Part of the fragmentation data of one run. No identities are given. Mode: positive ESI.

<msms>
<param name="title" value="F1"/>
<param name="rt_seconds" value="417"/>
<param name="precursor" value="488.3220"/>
<mz_array>120.9650 144.9645 146.0009 176.0354 176.9938 179.0078 195.0031 200.9512 202.1747 207.9799 227.0387 240.0976 240.9216 280.0846 280.1079 304.1860 309.2047 315.1933 352.8859 355.1176 365.3052 380.8366 396.8272 402.7841 415.2893 423.7965 427.2618 440.8063 444.2644 445.1457 445.2691 446.2717 447.0372 448.3720 477.3419 486.3101</mz_array>
<intensity_array>7 5 17 5 67 9 22 5 8 5 7 7 6 5 6 7 6 7 6 7 17 6 6 7 6 7 13 8 6 5 100 26 6 5 7 7</intensity_array>
</msms>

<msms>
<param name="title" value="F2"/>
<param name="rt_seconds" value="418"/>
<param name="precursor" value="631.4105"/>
<mz_array>135.0754 146.9819 159.9721 165.1303 167.9812 175.1545 184.0702 197.0825 199.1329 207.0997 218.9261 236.1758 260.9361 290.8847 291.8698 303.0001 303.1837 326.1584 327.1351 327.1949 327.7166 328.1969 329.1985 329.8492 333.9898 334.0625 350.8588 353.1813 363.2909 373.2318 392.1433 435.3372 540.8770 551.3362 628.4080 629.4211</mz_array>
<intensity_array>3 4 4 3 3 4 3 3 3 3 3 3 4 5 3 4 5 3 3 100 4 20 12 3 4 3 4 3 3 5 3 4 5 3 4 3</intensity_array>
</msms>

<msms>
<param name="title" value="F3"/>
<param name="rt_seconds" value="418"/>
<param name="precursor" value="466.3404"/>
<mz_array>98.9886 110.1094 123.1193 124.9990 125.0925 136.0187 142.0282 153.0562 155.0108 156.0126 231.0933 241.0673 269.3031 294.3170 295.3215 295.8824 296.3139 312.3275 312.3660 313.3297 335.1844 345.8524 357.1575 358.2525 361.8478 366.1459 370.9292 392.3011 394.2939 409.1485 419.1804 448.3311 449.3156 454.2411 463.3106 464.3061</mz_array>
<intensity_array>6 5 5 5 4 5 13 6 21 5 5 4 4 100 37 4 4 34 6 8 5 5 5 5 4 7 5 10 4 6 5 6 8 4 4 4</intensity_array>
</msms>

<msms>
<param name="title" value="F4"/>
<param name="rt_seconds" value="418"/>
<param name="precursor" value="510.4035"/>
<mz_array>104.0046 104.1084 105.1158 105.8495 106.0011 113.1371 125.0017 141.1610 163.0783 167.9847 173.1301 184.0743 185.0736 220.9511 240.9221 265.1292 281.2687 292.9355 320.9110 328.1929 333.1726 335.1735 335.2172 367.1481 389.2685 398.8802 405.2250 412.4965 431.9439 449.2453 463.2305 463.4961 492.3826 507.3270 508.3565 510.3968</mz_array>
<intensity_array>9 100 23 9 8 13 19 9 8 18 7 48 7 10 8 10 11 9 10 9 10 8 8 8 12 8 8 14 9 29 10 8 8 7 7 44</intensity_array>
</msms>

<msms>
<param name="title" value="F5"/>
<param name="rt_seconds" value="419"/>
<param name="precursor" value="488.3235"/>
<mz_array>120.9656 141.9685 145.9946 164.0098 176.9911 184.0759 194.9986 195.0375 216.0590 217.0811 279.0435 287.9600 288.0984 291.1500 308.9009 316.8493 328.2037 331.8407 343.2076 409.8371 415.8134 419.2008 427.2562 427.2814 431.2906 442.2917 444.3407 445.2697 445.3766 446.2735 447.2737 448.2675 468.2124 468.8112 471.3138 485.3504</mz_array>
<intensity_array>15 14 15 13 46 16 16 10 11 13 10 8 14 14 9 10 11 16 8 11 13 7 12 21 16 10 9 100 11 37 11 12 10 10 8 9</intensity_array>
</msms>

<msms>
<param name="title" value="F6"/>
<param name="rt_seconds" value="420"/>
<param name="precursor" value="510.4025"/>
<mz_array>104.1075 105.1076 124.9990 140.1414 151.1139 166.0654 167.0542 167.9815 183.0621 184.0727 199.0266 206.0875 230.0990 240.0055 240.0950 267.1129 292.8981 296.1495 313.1723 336.8845 342.1318 342.8832 359.2480 364.8865 365.1527 373.1671 381.7816 420.9874 431.8653 443.1753 444.1226 449.2510 492.4040 507.2777 508.2419 508.3233</mz_array>
<intensity_array>100 14 30 12 12 13 9 11 12 25 11 11 9 10 12 10 12 10 12 11 10 10 9 11 13 12 9 10 9 9 12 18 9 9 16 17</intensity_array>
</msms>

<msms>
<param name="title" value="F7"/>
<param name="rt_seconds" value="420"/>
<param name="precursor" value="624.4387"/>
<mz_array>125.0013 139.0058 166.0628 184.0741 185.0763 220.0410 224.1022 271.1023 271.1252 272.9437 286.9241 321.1110 323.2113 325.2396 326.2309 327.1922 328.2037 359.1989 365.1983 368.1899 391.1712 393.2562 399.2579 402.8448 418.8749 427.3732 438.2537 440.2433 442.1578 445.3328 463.3376 463.3676 558.8535 569.3341 621.3004 621.4293</mz_array>
<intensity_array>15 23 14 100 16 18 22 13 20 19 14 13 15 17 14 46 14 14 19 16 20 13 15 13 14 15 16 13 15 13 14 13 13 13 19 16</intensity_array>
</msms>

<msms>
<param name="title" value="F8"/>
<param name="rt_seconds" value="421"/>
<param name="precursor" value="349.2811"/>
<mz_array>67.0552 95.0833 101.9445 105.0686 109.0405 109.0664 109.1049 122.1120 123.0777 123.1140 124.0837 133.1024 147.1181 157.0655 157.1004 173.1297 179.1438 180.1453 181.1507 193.1517 203.1237 222.1088 233.1941 248.0912 251.1979 260.1586 283.1604 287.2034 293.2119 294.8352 303.2642 303.9881 306.7040 331.2457 333.1718 347.1038</mz_array>
<intensity_array>4 7 6 6 6 11 5 5 5 5 5 5 5 5 6 5 100 29 7 6 6 4 6 4 4 4 4 4 5 6 6 4 4 4 5 4</intensity_array>
</msms>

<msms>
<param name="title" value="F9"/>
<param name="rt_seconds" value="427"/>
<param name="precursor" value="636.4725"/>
<mz_array>104.1160 133.9835 135.0013 165.1609 184.0755 185.0807 226.9456 266.2639 292.9007 300.8766 303.1592 303.2216 307.1572 310.2097 317.1249 331.2058 332.2279 335.2200 351.1457 355.2261 356.2197 366.8841 377.2369 387.3106 399.2489 402.2249 405.1358 435.2663 458.7939 486.7883 509.8435 532.7614 576.7340 618.4250 633.3463 634.3483</mz_array>
<intensity_array>11 9 10 10 100 9 10 11 11 8 11 9 9 13 10 9 10 9 9 9 9 8 8 11 8 9 10 9 9 9 9 10 12 9 9 10</intensity_array>
</msms>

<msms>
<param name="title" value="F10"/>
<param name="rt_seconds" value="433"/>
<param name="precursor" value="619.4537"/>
<mz_array>137.0415 184.0781 206.1212 211.1054 217.1216 262.1202 263.1297 276.9292 293.1324 305.1792 309.1660 309.2079 314.8925 329.2067 332.9356 335.1726 350.8660 357.1942 380.9373 385.1712 405.1518 407.2817 409.8884 437.8730 438.8277 479.0170 499.2848 501.8762 508.2316 510.8686 534.7518 539.9929 569.7535 593.0449 603.3638 617.3596</mz_array>
<intensity_array>58 92 51 100 63 63 62 78 74 68 75 62 80 68 65 54 49 46 46 60 46 68 52 69 71 85 46 66 49 66 98 46 54 46 78 74</intensity_array>
</msms>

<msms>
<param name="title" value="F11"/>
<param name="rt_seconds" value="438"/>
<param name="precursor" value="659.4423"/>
<mz_array>135.0027 245.1133 253.1039 255.1660 261.1390 310.8696 317.8524 327.1840 329.1718 329.2092 329.2512 330.2152 331.1557 331.2231 353.2093 353.3954 353.9020 354.2140 355.2149 371.1743 377.1990 381.8358 395.2396 416.8812 418.3005 423.8380 433.2682 464.2030 483.8606 495.8499 496.7543 505.2848 547.8192 597.3490</mz_array>
<intensity_array>3 3 2 3 2 2 3 2 2 16 3 5 2 4 100 4 3 35 9 3 3 3 2 2 3 3 3 3 2 2 2 2 2 3</intensity_array>
</msms>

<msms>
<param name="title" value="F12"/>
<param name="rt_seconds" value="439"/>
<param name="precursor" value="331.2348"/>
<mz_array>91.0547 95.0876 105.0712 107.0490 110.0675 115.0543 117.0706 119.0849 121.0675 122.0724 122.9778 123.0816 128.0661 129.0721 131.0828 133.0683 133.1008 134.0665 134.1080 135.0176 135.0477 135.1186 143.0875 145.0641 155.0883 156.0943 157.0980 160.1131 161.0972 164.1166 169.1062 171.0814 172.1231 173.1010 189.0894 198.0952</mz_array>
<intensity_array>13 25 47 100 12 13 41 53 11 14 13 14 12 21 20 13 21 12 15 13 12 22 20 20 26 14 12 11 31 12 13 14 12 19 12 13</intensity_array>
</msms>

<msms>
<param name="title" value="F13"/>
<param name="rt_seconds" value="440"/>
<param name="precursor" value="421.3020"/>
<mz_array>133.0362 147.0470 149.0302 149.0617 149.0958 155.0716 157.1080 161.0335 174.9834 175.0756 195.1178 199.1498 204.1128 230.0171 284.2264 290.1690 311.1886 322.8817 331.3039 332.2101 340.3079 353.2124 354.2106 361.2304 362.2448 363.2834 364.8517 375.2839 385.2809 386.2816 403.2823 403.6714 404.2817 405.2465 415.1758 419.2816</mz_array>
<intensity_array>22 17 20 14 15 18 23 16 11 20 16 21 20 14 14 11 14 10 11 25 15 13 11 12 11 19 10 15 19 20 100 12 15 10 18 14</intensity_array>
</msms>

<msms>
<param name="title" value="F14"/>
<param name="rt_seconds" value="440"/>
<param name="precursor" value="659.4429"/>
<mz_array>107.9709 135.0014 135.0500 162.9434 181.0961 205.0656 211.1114 237.0636 252.8851 255.1077 295.1498 302.8858 303.1491 328.1887 329.2109 330.2289 337.0958 353.2095 353.2524 353.2898 354.2144 354.4241 361.2872 374.2129 403.2702 404.3034 424.0055 435.1795 458.9606 488.3047 495.8360 507.4875 602.3919 615.1091 641.0933 657.3448</mz_array>
<intensity_array>20 15 17 10 17 10 13 15 14 13 16 16 18 11 17 21 15 100 15 18 15 11 12 16 13 15 16 15 11 26 15 15 14 17 14 11</intensity_array>
</msms>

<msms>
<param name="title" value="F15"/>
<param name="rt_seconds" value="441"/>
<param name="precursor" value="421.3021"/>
<mz_array>123.0417 147.0541 151.0753 168.0868 184.0700 192.9083 217.1128 239.1485 271.8722 275.1536 281.1678 283.2708 295.1530 299.1633 309.1334 321.2314 328.1632 331.0392 332.1844 332.2134 333.1991 337.1905 340.3149 341.0349 353.2072 385.2693 386.2734 397.1679 398.3626 401.2614 401.7381 402.3047 403.2828 404.2914 419.1630 419.2893</mz_array>
<intensity_array>11 15 17 13 21 13 16 11 16 15 11 11 13 11 11 19 9 11 19 10 14 14 15 10 13 16 16 9 9 10 10 15 100 22 16 17</intensity_array>
</msms>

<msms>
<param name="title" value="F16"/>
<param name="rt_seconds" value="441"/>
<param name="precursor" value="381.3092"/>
<mz_array>77.0306 95.0853 99.0775 107.0834 109.1008 111.0844 121.0608 121.1059 123.0796 133.1015 135.1169 136.0833 137.0625 149.0933 149.1296 153.1270 165.1288 167.1383 168.1487 171.1165 175.1491 179.1438 180.1384 180.1571 187.1528 191.1433 194.1653 218.1962 237.1094 264.2090 265.1802 293.2087 293.2789 303.2717 347.1889 349.2724</mz_array>
<intensity_array>20 28 21 20 22 26 20 25 40 29 26 19 25 20 23 42 35 30 21 22 22 100 21 22 20 22 20 21 23 20 20 37 21 47 24 45</intensity_array>
</msms>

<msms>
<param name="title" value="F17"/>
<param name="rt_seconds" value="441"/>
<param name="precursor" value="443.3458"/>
<mz_array>104.1059 137.0159 139.0359 151.1120 261.1320 262.8586 296.1590 320.9211 325.2639 331.2746 334.9759 341.2407 341.3657 359.2659 362.2407 362.8584 363.3286 377.2562 387.2832 417.2136 437.1908 439.1320 441.3284</mz_array>
<intensity_array>79 46 81 84 52 31 76 55 57 100 64 54 51 76 70 82 87 49 82 46 45 36 73</intensity_array>
</msms>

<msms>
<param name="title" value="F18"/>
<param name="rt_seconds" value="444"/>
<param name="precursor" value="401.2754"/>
<mz_array>124.9366 135.0070 137.0975 151.0168 157.0182 160.9225 161.1043 162.1340 191.0363 194.9372 215.9563 217.1101 221.1135 235.0792 235.1006 236.9626 240.9619 249.1426 255.0990 258.8924 291.1462 304.9015 305.1970 310.3186 310.9079 345.2193 396.2488 399.1659 399.3081</mz_array>
<intensity_array>9 9 10 11 10 8 11 5 6 11 15 14 9 11 4 8 7 9 11 12 7 11 8 9 12 19 6 7 100</intensity_array>
</msms>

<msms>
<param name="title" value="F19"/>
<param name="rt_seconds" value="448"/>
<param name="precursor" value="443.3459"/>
<mz_array>123.0815 145.1058 158.9692 184.0755 187.1147 197.0908 203.0839 209.1207 216.0087 221.9368 226.9246 263.1588 267.1610 311.8522 313.1786 313.2084 325.1670 327.9037 332.1953 335.2929 338.8407 359.2659 376.8157 377.1828 403.1874 407.1532 408.2020 425.1780 441.2899</mz_array>
<intensity_array>60 84 82 47 60 77 79 75 70 53 100 49 73 71 42 74 47 81 68 59 51 62 47 42 63 37 38 59 64</intensity_array>
</msms>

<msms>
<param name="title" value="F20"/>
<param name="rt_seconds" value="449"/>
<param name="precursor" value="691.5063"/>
<mz_array>203.0612 267.1577 289.1323 337.1722 344.8345 347.2000 352.8969 352.9567 353.2147 354.2145 357.1604 357.2385 357.3259 358.2434 359.2253 359.2621 367.1891 378.1419 382.1541 385.2650 395.2309 399.1297 406.9525 408.1980 463.2679 521.7621 582.7333 599.8688 606.1290 629.3676 633.1159 663.1021 673.4272 688.4143 689.4486 689.5583</mz_array>
<intensity_array>15 13 11 11 7 9 8 9 9 11 11 100 10 54 15 8 7 13 8 14 9 8 7 9 8 8 8 19 13 11 9 10 11 8 9 8</intensity_array>
</msms>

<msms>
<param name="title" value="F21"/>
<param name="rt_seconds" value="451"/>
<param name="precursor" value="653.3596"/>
<mz_array>107.0875 133.1004 147.1194 164.0808 177.1407 219.0556 224.1600 236.1146 255.1052 263.1266 298.1695 310.9252 348.9229 368.1738 451.1828 452.8626 454.2146 492.2704 502.2599 542.2893 549.3237 551.3407 573.3602 575.3145 576.3217 578.3268 580.6839 591.3402 593.3238 594.3284 594.4222 609.3643 617.3063 635.3348 636.3327 637.3595</mz_array>
<intensity_array>15 25 16 16 15 15 15 16 17 18 16 22 15 16 15 22 16 17 17 21 25 30 20 80 78 25 15 25 43 29 15 27 25 100 46 22</intensity_array>
</msms>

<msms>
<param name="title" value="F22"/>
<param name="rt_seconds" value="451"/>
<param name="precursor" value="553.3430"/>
<mz_array>105.0693 121.1013 131.0885 145.1037 149.0617 157.0999 159.0861 169.0994 171.1167 175.0757 181.1026 181.1190 183.1179 189.0918 193.1019 195.1158 196.1242 197.1309 198.1391 201.0923 210.1387 211.1474 212.1525 221.1330 223.1507 225.1642 235.1187 237.1621 250.1688 253.1256 261.1216 263.1395 275.1811 293.1597 319.2065 324.1809</mz_array>
<intensity_array>26 44 31 29 42 37 38 41 56 32 31 43 36 29 30 50 39 68 28 34 33 100 45 60 37 39 35 34 37 28 27 34 26 51 38 27</intensity_array>
</msms>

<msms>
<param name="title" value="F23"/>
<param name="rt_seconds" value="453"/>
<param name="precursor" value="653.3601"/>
<mz_array>133.0888 145.1009 158.9691 207.1149 209.1350 297.2901 302.1446 311.1530 342.1601 347.1590 363.1473 377.2007 421.2065 433.1954 433.2366 451.2373 496.3051 501.2625 531.3207 532.3256 542.2782 553.3218 557.3091 561.2859 562.2867 575.3116 576.3193 577.3016 591.3400 593.3252 594.3289 609.3468 611.3365 617.3377 635.3309 636.3344</mz_array>
<intensity_array>42 35 32 20 20 21 22 24 23 29 22 22 28 22 23 21 21 24 28 36 21 31 25 47 34 94 33 24 40 100 71 43 24 25 52 74</intensity_array>
</msms>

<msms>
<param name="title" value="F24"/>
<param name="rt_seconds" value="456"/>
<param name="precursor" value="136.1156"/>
<mz_array>91.0538 105.9784 106.0674 107.0609 107.0876 108.0805 118.0657 120.0833 121.0880 122.0901 123.1015 124.0794 125.8770 134.0942 136.1132</mz_array>
<intensity_array>13 14 16 15 5 14 15 11 100 27 11 21 9 21 30</intensity_array>
</msms>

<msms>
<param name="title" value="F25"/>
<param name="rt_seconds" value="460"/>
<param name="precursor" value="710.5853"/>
<mz_array>124.8964 158.9592 184.0727 193.0797 203.0697 319.2193 336.1571 353.2558 355.2227 356.2241 356.2733 357.2243 372.8932 377.9020 378.3345 379.2209 379.2795 379.3325 380.2297 381.1859 381.2326 403.2849 417.1689 431.2854 436.7706 440.9439 441.0735 456.8351 477.1241 490.7745 522.8400 538.6665 571.7599 586.8143 634.0275 661.2227</mz_array>
<intensity_array>10 6 7 6 9 8 10 7 100 35 6 11 7 6 54 27 9 26 8 10 6 6 7 7 6 6 9 6 7 6 6 9 8 7 9 8</intensity_array>
</msms>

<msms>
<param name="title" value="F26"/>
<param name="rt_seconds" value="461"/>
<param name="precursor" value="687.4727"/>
<mz_array>117.0977 135.0038 192.9196 197.0854 226.9458 231.0657 240.0977 288.9263 294.9273 323.2324 331.2352 351.1871 351.4296 355.1590 355.2249 356.2284 361.2570 380.1924 387.2602 392.8769 412.3908 419.8443 454.1938 484.8501 485.1744 496.3327 499.8370 530.8436 534.8035 544.3680 559.7563 562.4764 584.7968 602.0454 640.3782 646.7597</mz_array>
<intensity_array>11 18 11 19 9 10 8 14 10 7 11 13 6 11 100 25 10 16 7 12 10 8 10 14 8 11 11 7 7 7 14 9 14 12 8 8</intensity_array>
</msms>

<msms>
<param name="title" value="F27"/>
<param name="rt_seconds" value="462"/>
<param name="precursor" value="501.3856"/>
<mz_array>109.0677 137.0651 138.0665 161.0212 164.0914 200.9290 222.1389 226.9491 251.0912 256.9080 289.1533 295.1879 317.1682 331.1052 331.8625 341.1938 347.2194 372.1720 379.3280 394.8798 403.2923 412.2782 412.9250 442.1912 457.3213 485.3591 498.9214 499.3321 499.6863</mz_array>
<intensity_array>64 86 93 45 69 59 58 72 53 73 74 92 100 72 70 47 50 59 64 55 57 76 92 65 46 58 53 59 57</intensity_array>
</msms>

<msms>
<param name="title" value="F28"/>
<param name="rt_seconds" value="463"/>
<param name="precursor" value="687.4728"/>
<mz_array>107.9834 123.0398 135.0086 184.0813 185.0763 221.1138 221.1494 244.8860 259.9473 270.9876 284.8882 299.1916 301.8516 330.9182 344.8686 354.2713 354.9494 355.1294 355.2257 356.2284 357.2367 358.2415 376.9016 383.2139 398.9478 434.8730 439.8257 496.8211 498.8237 507.9054 534.7443 538.8757 554.3741 623.7433 684.7449 685.3856</mz_array>
<intensity_array>10 9 10 11 8 9 10 9 8 11 11 15 7 14 10 8 10 8 100 11 20 8 11 8 7 12 11 11 13 11 9 11 10 9 11 9</intensity_array>
</msms>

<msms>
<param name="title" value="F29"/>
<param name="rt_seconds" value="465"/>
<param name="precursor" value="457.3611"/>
<mz_array>211.1781 213.0098 227.0538 237.0760 261.1389 295.2020 309.1280 313.2002 314.8895 322.8712 331.2156 350.2070 351.1499 354.8704 425.2279</mz_array>
<intensity_array>58 67 72 77 40 60 55 100 40 49 67 46 63 62 72</intensity_array>
</msms>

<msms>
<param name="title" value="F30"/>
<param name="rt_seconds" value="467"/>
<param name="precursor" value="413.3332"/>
<mz_array>130.0530 135.0061 135.1171 155.0791 158.1124 158.9995 188.0225 188.9104 195.0983 221.9281 234.9449 265.0349 295.1999 300.8458 302.1451 304.1617 313.2109 314.2046 315.1224 331.2104 336.2523 352.3516 352.8523 365.1331 367.1801 368.1778 371.1586</mz_array>
<intensity_array>50 60 62 52 68 52 58 25 59 54 49 43 61 41 70 53 72 23 27 100 59 67 43 46 59 42 39</intensity_array>
</msms>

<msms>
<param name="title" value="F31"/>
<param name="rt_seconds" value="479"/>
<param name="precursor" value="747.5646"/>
<mz_array>104.9931 158.9642 180.1144 226.9494 239.0901 249.7930 268.9270 279.1160 281.0911 313.0800 320.8962 329.2457 365.2583 383.2286 383.6573 384.3788 385.2724 385.3275 385.9098 385.9645 386.2660 387.9415 392.2416 393.1526 395.1755 408.2784 425.2108 434.8347 468.2242 527.1857 562.7260 612.3527 630.1550 633.7420 646.8399 745.3158</mz_array>
<intensity_array>15 12 12 12 15 9 13 17 8 8 11 11 11 15 9 8 100 12 12 12 19 9 14 11 17 11 9 12 12 16 12 11 9 13 16 9</intensity_array>
</msms>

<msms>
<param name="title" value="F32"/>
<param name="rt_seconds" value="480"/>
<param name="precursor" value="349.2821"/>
<mz_array>91.0534 106.0747 107.0849 109.0665 109.1008 117.0653 119.0829 121.1068 123.0796 124.0860 124.1214 132.9857 133.1027 135.0818 135.1170 145.0987 159.1023 161.1345 165.1302 169.0998 176.1198 176.1541 179.1444 193.1631 208.1693 209.0690 210.9899 249.1864 259.0491 275.2000 281.2080 284.6996 293.2146 294.2156 307.2271 331.2589</mz_array>
<intensity_array>10 11 11 22 9 12 13 10 100 10 9 11 10 9 9 10 12 20 11 9 10 10 33 9 11 10 9 11 10 9 10 9 60 11 15 13</intensity_array>
</msms>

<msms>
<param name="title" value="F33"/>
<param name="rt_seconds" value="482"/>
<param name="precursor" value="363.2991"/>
<mz_array>107.1082 109.0657 109.1070 111.0803 119.0868 121.1047 123.0824 124.0911 133.1012 135.0852 135.1147 137.0626 139.0056 141.0733 143.0873 147.0736 151.1492 157.1055 159.1160 164.1548 165.1362 171.1193 175.1682 179.1439 180.1464 188.9131 193.1622 203.0387 203.1465 206.1643 219.1381 230.0533 235.1738 289.2578 303.1837 331.2560</mz_array>
<intensity_array>3 10 3 2 7 3 11 3 4 5 5 2 3 3 2 2 3 4 4 3 3 2 3 100 14 3 9 2 2 3 3 3 3 3 3 3</intensity_array>
</msms>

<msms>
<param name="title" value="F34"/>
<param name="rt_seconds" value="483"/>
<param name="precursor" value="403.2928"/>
<mz_array>109.1029 123.0816 131.9756 133.1051 179.1410 216.9226 220.9213 226.9489 228.1707 246.0706 248.8757 248.9196 281.1682 283.2611 293.2520 299.0811 307.2064 321.1355 363.2873 364.2935 365.2891 370.0132 371.2737 385.2720 385.3201 386.2754 387.2289 387.2759 392.1041 401.2601</mz_array>
<intensity_array>11 14 12 10 12 13 4 8 12 7 8 9 10 9 6 13 10 9 18 11 10 5 7 100 8 54 10 15 5 10</intensity_array>
</msms>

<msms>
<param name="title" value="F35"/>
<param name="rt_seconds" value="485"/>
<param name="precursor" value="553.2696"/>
<mz_array>108.0868 109.1009 158.9645 163.1138 173.0776 175.9563 200.9571 221.1344 226.9040 255.0675 255.1024 262.9204 285.1333 335.1988 341.1531 349.2804 367.3157 368.9041 385.2617 398.2204 403.2851 405.2287 409.8449 411.1150 419.1963 420.2116 423.2154 439.3456 450.9045 464.0615 491.2693 507.1563 550.6455 551.3572 551.6266</mz_array>
<intensity_array>84 64 65 43 85 59 75 69 61 59 73 47 64 61 47 73 59 60 41 27 68 55 100 61 36 45 60 40 75 56 57 41 49 85 40</intensity_array>
</msms>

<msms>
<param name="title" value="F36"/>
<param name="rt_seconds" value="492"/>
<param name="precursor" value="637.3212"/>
<mz_array>147.0061 161.1271 163.0222 189.1622 208.0748 215.1441 226.9517 239.0412 265.9624 277.1714 295.1053 297.1260 302.1487 337.0209 366.8465 371.2469 382.4386 383.2574 393.0893 394.0905 431.2942 449.1533 469.1241 523.3141 525.1827 525.2598 526.1960 581.2446 581.3140 581.3651 582.2466 583.2560 585.7067 586.3186 586.6656 630.7653</mz_array>
<intensity_array>7 8 7 7 6 5 11 10 6 9 6 7 8 18 5 5 6 5 17 7 7 14 8 5 38 6 12 100 6 8 19 10 6 5 6 7</intensity_array>
</msms>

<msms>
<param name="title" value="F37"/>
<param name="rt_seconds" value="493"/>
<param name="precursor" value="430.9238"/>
<mz_array>107.9710 158.9684 164.0786 176.9848 184.0785 209.0751 226.9538 227.9635 267.1225 286.0953 286.2670 290.9428 313.1616 317.3878 321.2212 331.2499 334.8892 345.2419 356.8754 362.8440 363.2839 364.8636 384.8596 387.4015 411.2805 428.3267 428.3981 429.2883 429.3254</mz_array>
<intensity_array>12 10 19 20 10 10 100 16 14 16 17 17 12 9 24 10 11 7 16 11 11 7 5 12 9 16 11 13 11</intensity_array>
</msms>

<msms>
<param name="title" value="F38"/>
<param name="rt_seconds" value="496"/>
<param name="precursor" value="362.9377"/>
<mz_array>158.9627 158.9946 179.1411 181.0855 197.0827 226.9426 251.1257 267.0541 273.9969 278.0270 295.8857 305.2076 307.2275 310.1296 318.1895 321.1607 327.1551 333.2486 356.0637 360.2140 361.0757 361.1854 361.2446</mz_array>
<intensity_array>100 28 33 29 30 36 10 29 29 13 16 31 30 29 27 24 28 23 19 16 15 42 48</intensity_array>
</msms>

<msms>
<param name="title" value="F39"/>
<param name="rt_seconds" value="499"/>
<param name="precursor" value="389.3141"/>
<mz_array>97.0672 109.0695 111.0781 117.0652 121.1001 122.0769 123.0804 135.1145 136.1181 144.9907 145.0986 149.0266 149.1320 155.1061 161.0939 163.1185 177.1273 179.1440 180.1463 183.1181 184.0780 191.1322 199.1439 227.1404 230.0349 232.2224 239.0038 272.0985 281.1310 283.1969 301.2079 303.1868 315.2403 333.2478 334.2477</mz_array>
<intensity_array>17 11 11 14 15 14 29 14 14 15 15 14 14 15 14 17 12 100 13 17 14 10 15 6 11 8 12 7 11 8 14 12 16 11 10</intensity_array>
</msms>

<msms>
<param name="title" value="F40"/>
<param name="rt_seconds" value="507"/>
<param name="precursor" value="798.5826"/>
<mz_array>104.1020 107.0897 135.0663 147.1099 184.0758 185.0806 212.1538 213.1638 226.9478 244.2167 245.1194 267.1354 267.2134 307.1577 331.2300 359.2615 361.2723 386.8727 387.2721 388.8677 391.0134 409.0394 458.9225 466.8952 477.1032 482.2333 483.3723 598.4814 634.4796 640.2777 667.3892 735.4236 778.5108 780.5527 781.5569 782.5283</mz_array>
<intensity_array>8 10 8 9 100 16 9 10 10 9 8 9 9 10 17 8 9 9 7 7 8 8 11 9 10 10 7 9 13 10 8 8 9 8 10 8</intensity_array>
</msms>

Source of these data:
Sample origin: Acropora yongei
MS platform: maXis
Preparation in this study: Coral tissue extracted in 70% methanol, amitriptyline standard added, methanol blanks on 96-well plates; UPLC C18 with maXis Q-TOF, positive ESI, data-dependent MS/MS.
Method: C18 UPLC, positive ESI, maXis Q-TOF
Material: coral tissue extract
Extract: 70% methanol
Project: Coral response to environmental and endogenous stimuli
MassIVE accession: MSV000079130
